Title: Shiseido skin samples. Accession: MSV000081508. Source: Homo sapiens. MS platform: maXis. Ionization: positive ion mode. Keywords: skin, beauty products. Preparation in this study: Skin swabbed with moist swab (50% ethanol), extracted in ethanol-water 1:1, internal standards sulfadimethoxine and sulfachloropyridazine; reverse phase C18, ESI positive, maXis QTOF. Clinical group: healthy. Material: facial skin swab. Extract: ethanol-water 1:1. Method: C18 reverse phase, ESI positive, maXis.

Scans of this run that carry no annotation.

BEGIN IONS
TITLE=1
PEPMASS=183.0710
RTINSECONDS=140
177.9842 25
163.9875 22
163.9613 25
161.0589 25
159.9671 100
143.9992 22
141.9662 16
139.0502 34
138.0834 4
131.9698 25
126.0407 23
113.9625 33
END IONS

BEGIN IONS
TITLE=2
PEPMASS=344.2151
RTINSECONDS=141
342.2335 20
342.1043 20
328.1964 19
328.0964 11
327.2018 100
309.9013 11
279.8942 16
279.1362 13
279.0891 11
249.0595 13
247.1460 17
225.0131 11
215.1192 12
178.1176 14
177.1104 24
175.1184 14
163.0698 12
122.0227 13
END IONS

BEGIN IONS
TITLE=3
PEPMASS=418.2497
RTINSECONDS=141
403.2347 5
402.2379 16
401.3200 5
401.2397 100
400.8885 6
368.8914 5
368.1754 7
338.8911 12
313.8723 4
313.8278 5
270.1428 5
247.9261 6
229.0497 5
195.1275 5
151.0880 5
145.0801 4
134.0946 5
89.0607 7
END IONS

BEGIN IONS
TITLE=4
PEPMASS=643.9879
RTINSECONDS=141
598.8812 78
596.4633 91
582.3113 65
577.3756 64
570.7030 59
565.9969 63
547.7837 35
526.3361 80
510.9367 67
452.1764 100
436.7852 47
415.0289 43
405.8723 35
394.9725 45
382.0602 60
347.1116 96
260.1146 78
183.0766 95
END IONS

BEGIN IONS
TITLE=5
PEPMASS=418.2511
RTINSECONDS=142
418.2569 17
402.2323 23
401.2370 100
387.9554 11
382.1752 11
357.2152 9
351.0817 7
342.8240 9
330.1431 9
322.0597 11
316.0864 8
297.1589 7
267.0378 9
251.1517 16
239.1475 12
214.1533 12
145.0815 11
89.0559 12
END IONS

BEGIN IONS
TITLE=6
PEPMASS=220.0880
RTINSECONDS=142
216.9733 73
200.9514 47
198.0851 71
182.0824 100
175.0264 56
163.0242 92
126.0550 66
113.0976 16
END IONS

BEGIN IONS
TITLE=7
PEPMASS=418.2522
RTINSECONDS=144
410.0037 23
402.2380 11
401.2402 100
399.1633 15
397.0327 13
389.9933 15
370.8780 11
339.8612 18
332.3829 16
328.1128 15
324.8756 8
313.0667 14
252.1963 4
249.9760 18
234.1605 12
148.9931 11
145.0880 14
133.0854 13
END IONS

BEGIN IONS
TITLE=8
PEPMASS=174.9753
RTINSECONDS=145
157.9990 95
156.9774 100
138.9599 85
132.0304 47
130.0166 78
128.0999 96
98.0151 19
97.9923 97
END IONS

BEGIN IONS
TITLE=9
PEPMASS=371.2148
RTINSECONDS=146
348.1693 11
327.2013 22
322.3763 10
283.1768 21
278.1193 11
273.1525 12
264.9041 12
241.9282 11
240.1458 10
239.1475 17
221.1387 34
177.1146 23
149.0914 10
147.0634 11
143.0926 12
133.0852 100
132.1025 12
89.0609 33
END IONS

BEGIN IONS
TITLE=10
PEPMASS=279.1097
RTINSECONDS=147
267.0732 65
258.0943 78
242.9169 100
241.0060 53
226.0326 54
224.8921 56
206.0969 39
204.0894 65
163.8805 11
120.0832 77
100.9940 50
END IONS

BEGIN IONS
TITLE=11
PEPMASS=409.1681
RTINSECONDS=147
407.2359 30
407.1773 39
398.8463 65
392.1855 51
388.8990 44
370.8731 41
368.8864 29
360.8764 32
349.1866 100
345.0280 57
338.8995 18
313.1100 44
289.1267 32
249.0389 46
239.2919 13
226.0740 39
212.0862 57
195.1059 34
END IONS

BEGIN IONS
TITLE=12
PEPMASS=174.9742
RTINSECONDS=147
157.1056 35
156.9739 89
140.8393 9
138.9609 100
132.1031 65
128.1065 8
86.0957 37
END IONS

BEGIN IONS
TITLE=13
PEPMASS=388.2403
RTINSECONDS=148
373.2309 5
372.2316 21
371.2263 100
327.2007 3
283.1759 3
221.1395 3
177.1135 9
133.0856 20
89.0585 6
END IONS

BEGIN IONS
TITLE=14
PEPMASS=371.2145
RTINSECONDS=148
332.8888 6
332.0511 7
319.9644 7
309.1842 6
283.1776 20
265.1634 7
221.1363 18
209.0156 6
205.0965 10
178.1176 17
177.1126 46
136.0722 12
135.1036 6
134.0883 7
133.0845 100
129.0484 7
106.0620 6
89.0569 20
END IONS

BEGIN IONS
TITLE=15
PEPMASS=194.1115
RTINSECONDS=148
194.1104 43
177.9809 32
177.1303 9
177.0080 13
176.9786 100
175.9763 55
174.9660 50
171.9865 25
158.9868 21
158.9651 19
140.9573 28
END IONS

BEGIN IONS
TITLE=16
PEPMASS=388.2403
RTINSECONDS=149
386.2575 14
372.2315 56
371.2286 100
366.3817 13
360.2453 10
359.2514 18
356.9000 12
341.2335 10
334.0293 14
327.2109 10
297.1836 10
283.1666 14
246.9923 14
238.8725 15
204.1189 11
203.9493 12
139.0413 12
133.0824 29
END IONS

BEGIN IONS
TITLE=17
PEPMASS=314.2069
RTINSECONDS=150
312.2560 8
312.1090 10
308.0317 5
298.1850 9
297.2710 8
297.1907 100
296.9118 7
276.9142 18
240.9996 7
239.1564 9
227.1185 9
226.0463 11
209.1408 14
209.0813 7
182.0771 9
147.0999 8
133.0853 15
103.0739 13
END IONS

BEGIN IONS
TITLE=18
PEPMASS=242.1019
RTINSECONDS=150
232.7831 14
230.0574 45
223.1295 42
220.0923 37
220.0621 51
215.0171 48
213.2356 13
209.0477 55
203.0601 31
179.0678 55
177.8982 55
172.9947 50
167.0592 100
159.1144 37
153.9495 59
111.9049 11
END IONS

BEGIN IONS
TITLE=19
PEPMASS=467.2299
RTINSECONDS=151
465.1027 47
464.8669 64
448.8592 55
446.8628 100
431.8917 50
422.8227 76
410.8521 54
376.8228 56
356.8142 75
352.6737 72
344.1425 59
297.8484 70
286.9465 72
281.1296 60
262.0815 65
193.0583 88
182.0506 45
158.0946 45
END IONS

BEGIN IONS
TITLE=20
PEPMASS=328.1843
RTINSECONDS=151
313.1878 38
312.1757 24
311.1665 100
281.8196 27
260.9053 31
253.1578 37
252.1548 24
237.0267 27
219.1161 31
166.0844 26
165.1100 28
147.0999 41
147.0664 25
116.1058 26
104.0786 24
103.0749 39
103.0363 89
97.0269 26
END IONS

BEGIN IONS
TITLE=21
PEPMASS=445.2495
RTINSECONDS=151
390.7302 13
382.3427 15
379.9299 14
371.2199 15
350.9037 12
287.0861 14
271.9161 17
266.1542 21
265.1460 100
247.1315 19
227.8962 25
214.1568 13
189.0817 16
187.1117 14
183.1162 17
159.0751 12
134.1085 13
89.0564 19
END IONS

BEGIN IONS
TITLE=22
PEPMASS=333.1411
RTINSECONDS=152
331.2142 100
324.0750 46
317.1956 32
314.1646 35
313.2003 33
296.8591 38
290.1341 29
279.0411 35
278.1318 42
277.1166 26
257.1375 29
253.0852 29
237.0829 24
224.1598 34
212.0043 35
204.0900 27
201.1234 43
176.1100 30
END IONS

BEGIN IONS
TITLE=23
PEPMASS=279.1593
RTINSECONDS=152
268.9494 25
262.9272 22
261.0639 35
260.9900 24
247.1363 29
239.0360 17
234.9810 14
223.1030 22
207.0477 53
181.0882 35
166.0833 84
86.0956 100
END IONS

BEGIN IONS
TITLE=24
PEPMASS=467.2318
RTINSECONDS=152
449.1838 54
449.0031 68
446.8751 54
429.8375 100
426.8450 80
415.8636 59
387.8992 53
386.2203 50
383.0779 49
381.8184 54
369.9336 57
360.3676 56
303.0966 62
290.8949 58
278.0520 68
210.1055 49
173.0896 77
166.1601 57
END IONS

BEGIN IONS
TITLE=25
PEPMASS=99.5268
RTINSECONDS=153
99.5291 65
90.5242 87
88.5577 11
82.9834 16
79.0161 100
END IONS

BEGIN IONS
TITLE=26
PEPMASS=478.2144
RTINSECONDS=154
385.1131 43
367.1018 85
295.0993 69
275.1254 43
263.1270 46
260.0735 33
251.0880 40
250.0751 100
245.1174 49
201.0078 42
193.0619 43
185.1018 34
184.0557 37
173.0966 32
149.0565 29
133.0470 64
115.0349 62
107.0478 70
END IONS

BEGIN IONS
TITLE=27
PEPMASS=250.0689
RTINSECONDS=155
237.0254 67
221.0477 31
202.0648 37
193.0633 96
185.0128 32
184.0541 83
184.0115 26
178.0323 38
167.0300 36
156.9829 25
155.0543 30
155.0266 24
143.1039 26
122.0290 29
115.0395 56
107.0483 100
101.0060 27
97.0341 26
END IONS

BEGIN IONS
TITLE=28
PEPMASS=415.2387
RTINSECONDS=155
397.8816 10
371.2164 10
332.8599 12
328.1990 11
327.2024 14
283.1716 15
241.1527 9
239.1498 12
228.1243 13
221.1403 28
202.0636 8
178.1151 11
177.1140 84
135.1255 10
133.0858 100
131.0671 12
101.0239 8
89.0589 21
END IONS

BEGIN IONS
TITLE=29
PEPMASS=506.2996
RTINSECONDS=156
490.2911 46
489.2887 100
485.1497 7
445.2626 7
437.2399 17
402.3424 9
384.2288 7
340.2049 7
339.1960 7
327.2323 7
320.0715 9
315.8517 8
283.2041 7
234.0984 7
233.1358 8
195.1134 8
177.1116 14
133.0857 17
END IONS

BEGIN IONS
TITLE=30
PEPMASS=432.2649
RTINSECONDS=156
425.8906 5
416.2544 42
415.3175 6
415.2567 100
413.2216 5
377.8232 7
377.1844 7
373.6560 5
358.8996 7
322.0749 4
316.1178 4
205.0961 5
200.1270 7
181.0503 4
177.1175 19
145.0473 4
133.0849 18
89.0664 6
END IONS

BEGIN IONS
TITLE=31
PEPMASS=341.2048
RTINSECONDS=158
339.1423 13
304.0396 15
297.1900 17
285.1064 24
279.1591 13
239.1461 13
235.1526 25
202.1098 21
181.0467 17
177.1106 28
165.0930 13
157.9287 20
152.9930 13
147.0987 62
134.0862 13
133.0866 28
103.0745 100
89.0593 31
END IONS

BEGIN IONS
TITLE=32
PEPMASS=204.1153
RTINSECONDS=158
182.0555 5
168.0075 17
159.9675 9
158.1171 100
156.9696 22
133.0954 13
END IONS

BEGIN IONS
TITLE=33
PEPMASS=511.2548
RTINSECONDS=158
507.4982 100
499.0002 74
498.4905 54
449.2329 53
448.8782 58
349.1595 74
347.0323 57
344.1104 70
319.9786 49
307.7040 76
301.1344 48
267.1553 69
251.1256 53
247.9345 46
247.0528 77
192.0607 65
171.0074 48
116.9886 64
END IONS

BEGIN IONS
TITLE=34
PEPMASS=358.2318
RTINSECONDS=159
356.2036 11
352.1352 13
343.2653 8
342.2200 22
341.4112 11
341.2148 100
334.1456 11
332.2219 9
271.9183 8
260.0708 9
233.0573 8
221.1388 19
165.0952 11
148.1026 7
147.1003 23
133.1050 9
103.0712 9
89.0589 14
END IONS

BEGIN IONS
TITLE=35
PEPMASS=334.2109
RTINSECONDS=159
332.2092 18
327.0940 16
291.0897 22
286.1544 11
277.0692 24
267.9357 25
253.8823 16
249.0641 23
248.9996 12
216.1261 12
215.1288 100
214.0178 22
203.0883 18
201.0551 25
189.0792 7
183.0966 12
120.0575 24
115.0448 20
END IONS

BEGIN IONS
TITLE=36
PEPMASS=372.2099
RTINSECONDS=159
356.2014 47
355.1944 100
354.9155 14
309.1820 12
297.1874 28
279.1424 9
243.1328 14
242.1445 10
237.0278 11
235.1323 14
202.1068 15
201.0060 10
191.1270 13
191.0938 10
176.0592 11
147.1016 18
121.0859 19
103.0365 47
END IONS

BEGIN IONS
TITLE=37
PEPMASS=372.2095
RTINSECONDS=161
356.2012 15
355.1893 100
309.0812 20
308.0436 18
305.0176 15
297.1652 14
287.0811 17
266.2039 19
261.1443 17
252.0511 26
235.1504 32
225.1356 16
215.1387 31
209.1007 14
191.0967 32
154.0253 19
147.0834 18
147.0666 16
END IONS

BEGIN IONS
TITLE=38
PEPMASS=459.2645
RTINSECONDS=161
415.2488 25
371.2255 26
349.1640 11
328.2136 18
327.2029 11
325.2766 11
283.1734 36
265.1632 19
244.0981 11
239.1454 17
222.1421 11
205.1253 12
177.1122 64
176.0950 13
134.0873 11
133.0858 100
89.0583 68
87.0477 12
END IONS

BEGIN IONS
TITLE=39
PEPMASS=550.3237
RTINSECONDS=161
534.9756 12
534.3206 28
533.6097 16
533.3148 100
527.4956 10
526.5032 12
523.3264 8
483.5409 8
481.2619 39
447.9758 11
446.0714 9
416.0909 10
345.0928 10
295.2053 11
251.1018 9
233.1374 8
207.1198 10
177.1116 18
END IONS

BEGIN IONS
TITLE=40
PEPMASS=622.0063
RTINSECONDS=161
563.1738 29
558.0210 82
540.0035 100
475.9925 33
463.1509 40
413.9798 47
411.9684 32
408.8852 31
393.9846 36
379.2811 31
375.1342 28
333.1392 38
331.9538 53
324.0326 28
292.0107 39
289.9417 45
268.9202 29
134.0462 33
END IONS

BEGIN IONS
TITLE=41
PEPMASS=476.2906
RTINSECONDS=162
474.2363 12
461.2870 6
460.2831 18
459.3825 6
459.2790 100
459.0427 3
371.2255 5
353.2138 4
329.1069 3
266.1690 5
260.1086 5
239.1465 4
216.1237 6
177.1119 15
175.0980 4
133.0847 17
127.0359 4
89.0578 9
END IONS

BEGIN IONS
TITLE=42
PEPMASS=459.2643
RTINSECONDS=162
457.2302 8
448.0434 9
431.1267 11
401.1473 7
371.2080 7
336.0240 9
328.2012 15
327.2009 17
309.1921 11
222.1415 17
221.1351 27
179.1255 10
177.1106 73
133.0844 100
131.0872 12
107.0684 15
90.0636 10
89.0573 31
END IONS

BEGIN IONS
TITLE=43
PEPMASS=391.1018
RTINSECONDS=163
382.0756 34
329.1043 23
328.0978 35
321.8430 32
320.0926 28
311.0833 53
310.0956 32
246.0916 23
239.0897 45
235.0506 23
233.0485 29
219.0999 100
217.0789 23
213.0816 26
207.1045 35
201.0046 25
158.9903 33
81.0333 24
END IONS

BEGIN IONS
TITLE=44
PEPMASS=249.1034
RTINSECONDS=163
221.0834 27
204.0811 33
198.0690 30
193.0741 23
190.0864 26
189.0920 37
187.0730 60
183.0819 31
178.0646 25
173.0613 46
168.9256 22
159.0779 100
157.0646 36
143.0798 24
130.0408 31
116.0629 25
115.0528 36
115.0391 22
END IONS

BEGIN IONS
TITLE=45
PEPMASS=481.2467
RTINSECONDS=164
479.2225 94
478.9789 55
462.2373 51
446.8810 77
444.1358 69
407.1856 53
345.0700 77
323.0351 56
282.0496 58
267.1147 58
265.1420 100
249.1134 61
241.0961 68
239.0832 82
235.8643 49
219.0981 68
213.0666 51
87.0411 61
END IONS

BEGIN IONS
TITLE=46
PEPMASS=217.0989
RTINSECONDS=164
201.0930 18
200.0889 24
199.9949 31
199.0908 28
189.0890 21
188.9747 15
174.1020 5
173.0832 18
173.0609 21
157.0744 29
157.0425 30
155.0712 100
115.0735 23
115.0509 22
END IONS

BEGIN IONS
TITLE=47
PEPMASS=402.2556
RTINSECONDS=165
386.2475 20
385.2435 100
382.0825 4
297.1868 4
221.1391 6
191.1268 4
177.1108 9
147.1019 14
133.0849 19
103.0743 30
89.0568 9
END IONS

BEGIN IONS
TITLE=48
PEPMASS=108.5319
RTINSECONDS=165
106.8951 5
98.8159 7
98.5111 100
90.9440 13
END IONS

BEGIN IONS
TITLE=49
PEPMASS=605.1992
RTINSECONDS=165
602.3571 37
564.1201 32
561.3338 33
545.2188 39
537.1562 32
524.0172 57
515.6107 31
500.1436 43
499.1380 36
447.1662 36
445.1880 100
435.8757 40
398.9264 33
350.2021 51
275.0468 34
233.0774 47
213.0988 44
177.0521 40
END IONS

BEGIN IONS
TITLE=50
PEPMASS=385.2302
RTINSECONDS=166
365.0948 16
364.1013 47
340.3998 17
297.8993 19
297.0314 16
254.1738 14
239.1604 17
221.1320 21
191.1328 30
181.0651 17
177.1083 17
147.1020 97
135.0872 15
134.0888 17
133.0865 100
103.0739 51
103.0525 17
89.0594 31
END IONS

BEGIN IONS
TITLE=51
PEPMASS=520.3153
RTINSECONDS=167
507.5044 13
505.3202 11
504.3104 27
503.3043 100
485.4835 5
428.8702 5
428.0241 5
423.4966 5
387.2298 6
371.2230 7
357.0882 7
350.9758 5
271.1280 7
221.1364 15
177.1131 27
151.0903 5
133.0844 31
89.0591 10
END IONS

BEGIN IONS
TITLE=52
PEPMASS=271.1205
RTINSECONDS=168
261.1181 57
252.9623 100
251.0749 33
249.1176 90
234.9498 90
233.2205 29
227.1015 63
227.0472 27
225.2292 12
218.1024 33
207.0532 65
175.0663 48
160.0557 73
123.1102 25
120.0793 42
END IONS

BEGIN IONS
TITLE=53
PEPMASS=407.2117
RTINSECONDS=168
390.9781 17
389.8989 19
388.8741 22
378.2543 18
373.0883 19
368.8796 40
364.1538 17
363.1639 100
357.0574 21
355.0825 15
344.8127 16
341.8522 18
327.0928 27
287.1196 32
203.0469 28
191.1446 26
181.0503 24
178.9029 29
END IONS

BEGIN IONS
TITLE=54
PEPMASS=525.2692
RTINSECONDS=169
517.1487 77
508.0018 83
505.8460 76
497.3141 85
478.1202 76
454.0818 59
446.9446 75
343.0949 100
340.1907 70
334.8462 68
321.8391 62
279.0190 84
258.0768 89
244.1229 93
233.9745 85
211.1376 61
185.0408 84
129.0554 63
END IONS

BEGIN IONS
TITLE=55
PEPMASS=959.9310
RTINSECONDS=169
883.3906 68
828.8551 72
755.6546 88
753.2067 78
731.2412 62
693.0574 54
677.9824 73
657.7249 68
648.3254 78
644.3843 61
641.6938 66
436.7635 90
424.2373 84
382.0646 100
372.8741 90
329.8291 58
292.0612 77
246.0350 79
END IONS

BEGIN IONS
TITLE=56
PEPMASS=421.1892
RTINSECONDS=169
419.2467 100
405.2010 83
404.7990 76
395.0833 20
384.1744 76
363.1870 65
337.1205 58
326.1240 66
312.9845 73
302.3438 71
291.1101 78
290.9499 61
287.0546 82
253.0787 93
249.0950 90
167.0659 92
149.0616 20
END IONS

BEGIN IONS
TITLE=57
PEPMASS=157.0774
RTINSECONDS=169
115.9986 100
END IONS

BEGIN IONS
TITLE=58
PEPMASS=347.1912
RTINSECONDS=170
345.2342 72
325.0715 69
324.1241 100
317.8704 42
314.1642 60
303.1255 50
301.9994 73
293.9343 82
291.8864 72
289.1437 77
270.0002 21
264.9686 71
257.9348 19
249.0675 63
236.9151 20
211.1268 18
180.0114 43
169.0731 77
END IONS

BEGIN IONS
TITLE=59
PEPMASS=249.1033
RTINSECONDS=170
247.1051 99
233.1016 48
213.9964 51
200.0736 61
198.0734 88
193.0840 93
189.0964 64
187.0705 100
182.0873 61
172.0470 39
171.0750 37
170.0788 68
160.0791 79
159.0793 35
157.0591 62
157.0317 67
146.0772 51
129.0882 98
END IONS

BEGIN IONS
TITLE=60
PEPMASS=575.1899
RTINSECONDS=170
553.0121 63
521.8287 72
506.1794 66
447.1110 76
443.1703 93
413.5030 92
409.0255 60
397.1238 67
381.7613 70
373.0587 73
363.3379 80
351.0727 79
346.9077 82
322.9700 59
249.1113 100
203.0852 60
173.0908 80
122.0546 65
END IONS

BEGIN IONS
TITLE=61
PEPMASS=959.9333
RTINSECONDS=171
921.9979 100
909.3183 65
855.4549 68
837.7401 59
725.1744 71
719.9961 80
650.9838 84
648.5156 72
580.1477 59
565.9557 72
554.1736 63
522.7347 96
519.1439 72
483.6561 66
439.4836 71
417.1443 60
249.1133 72
231.0965 87
END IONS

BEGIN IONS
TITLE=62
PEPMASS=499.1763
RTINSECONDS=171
479.1508 89
474.6647 100
460.7086 87
418.4093 96
414.9438 54
395.9579 71
391.1968 49
387.9353 56
368.8740 81
351.3504 58
338.1303 56
267.1221 45
250.1247 63
249.1073 51
210.1032 54
184.0749 53
181.0468 81
139.0422 62
END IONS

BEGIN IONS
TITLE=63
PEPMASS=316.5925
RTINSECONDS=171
314.1038 29
305.7462 33
305.0908 45
302.0812 30
283.0482 34
270.0918 28
249.1116 100
248.0743 43
221.1374 39
220.1021 28
212.0172 33
201.0985 28
198.0434 37
189.0018 57
181.0471 39
172.0375 30
149.0616 40
130.0634 29
END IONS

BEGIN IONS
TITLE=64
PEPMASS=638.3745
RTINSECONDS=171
622.7175 44
622.3651 72
621.3687 79
609.1733 100
589.1615 51
569.3151 47
533.1577 50
531.1724 59
530.3709 44
477.1496 47
462.1096 41
461.0485 55
459.0941 46
421.8136 41
400.0751 42
380.0478 38
328.2085 42
246.0191 42
END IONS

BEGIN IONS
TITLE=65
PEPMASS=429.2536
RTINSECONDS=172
385.2514 7
341.2270 13
327.1961 11
297.1910 8
283.1723 10
253.1683 9
219.1206 7
191.1246 11
178.1110 8
177.1113 37
176.9723 7
148.1045 10
147.1000 70
134.0882 11
133.0843 69
117.0898 10
103.0742 100
89.0586 30
END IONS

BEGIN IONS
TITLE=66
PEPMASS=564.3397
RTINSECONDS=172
549.3408 4
548.3403 27
547.3355 100
475.1721 3
459.2757 5
353.2261 3
343.0805 4
309.1827 4
265.1604 6
223.1418 4
221.1401 9
178.1098 3
178.0428 5
177.1088 21
168.1166 4
133.0840 23
89.0583 17
87.0431 4
END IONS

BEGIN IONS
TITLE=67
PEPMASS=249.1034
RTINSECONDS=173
234.0877 41
231.9889 52
231.1045 42
219.0984 79
208.0117 45
204.0739 100
197.0760 50
193.9906 45
189.0971 61
189.0512 38
187.0753 39
181.0247 44
170.0750 55
159.0788 41
131.0837 79
129.0663 80
117.0863 41
91.0509 45
END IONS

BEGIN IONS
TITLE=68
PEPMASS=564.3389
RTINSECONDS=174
562.2233 39
561.3158 27
549.3274 29
548.3228 44
547.4050 28
547.3256 100
539.1021 46
532.0098 36
521.6918 30
519.4937 42
499.7979 27
473.1370 31
462.0818 30
335.0337 27
314.0390 30
181.0477 25
177.1116 26
133.0850 28
END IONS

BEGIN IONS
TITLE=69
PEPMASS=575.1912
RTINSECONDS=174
573.6759 48
568.7638 50
534.0203 32
521.6744 39
514.3244 32
443.1656 40
423.9826 38
401.1019 31
375.0728 33
308.0455 36
305.0156 44
271.9991 30
239.1515 39
235.1095 43
181.0501 71
157.0831 100
133.1003 34
127.0369 32
END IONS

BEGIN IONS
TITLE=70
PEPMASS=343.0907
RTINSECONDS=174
336.1568 25
325.0920 21
318.9121 26
314.0963 58
290.1177 22
282.1198 29
269.0827 19
262.0795 33
249.1110 36
233.0769 26
221.0865 33
217.0164 18
208.0509 30
201.0467 30
183.0543 19
181.0501 100
159.0724 23
116.0706 24
END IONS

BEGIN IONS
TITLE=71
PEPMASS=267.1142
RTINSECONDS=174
257.0848 6
250.1121 18
249.1118 100
248.9399 3
231.1042 6
204.0762 7
189.0878 8
187.0725 10
175.0735 5
173.0597 3
171.0796 3
161.0995 6
159.0784 6
END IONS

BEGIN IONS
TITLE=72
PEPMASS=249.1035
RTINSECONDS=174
234.0836 36
203.0558 29
191.9357 49
187.0757 45
186.9030 29
175.1324 61
175.0434 33
171.0821 26
170.0675 28
165.1277 44
163.0875 29
161.0960 28
160.0934 53
159.0833 100
155.0130 36
153.0183 26
134.0627 34
115.0694 33
END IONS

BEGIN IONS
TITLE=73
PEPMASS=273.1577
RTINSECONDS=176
255.9753 15
253.9199 60
244.1118 100
226.1067 56
222.7400 15
214.1151 100
206.0342 87
199.9396 46
187.0288 16
178.9941 38
END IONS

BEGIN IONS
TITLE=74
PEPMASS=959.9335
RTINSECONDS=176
958.0168 86
922.0490 77
831.3927 72
698.7049 82
691.3757 78
669.9841 84
659.4528 83
625.2440 83
622.4602 75
614.9767 100
584.2870 72
563.1714 88
551.6255 96
499.1811 81
462.0111 87
357.1210 73
246.1642 90
164.1266 97
END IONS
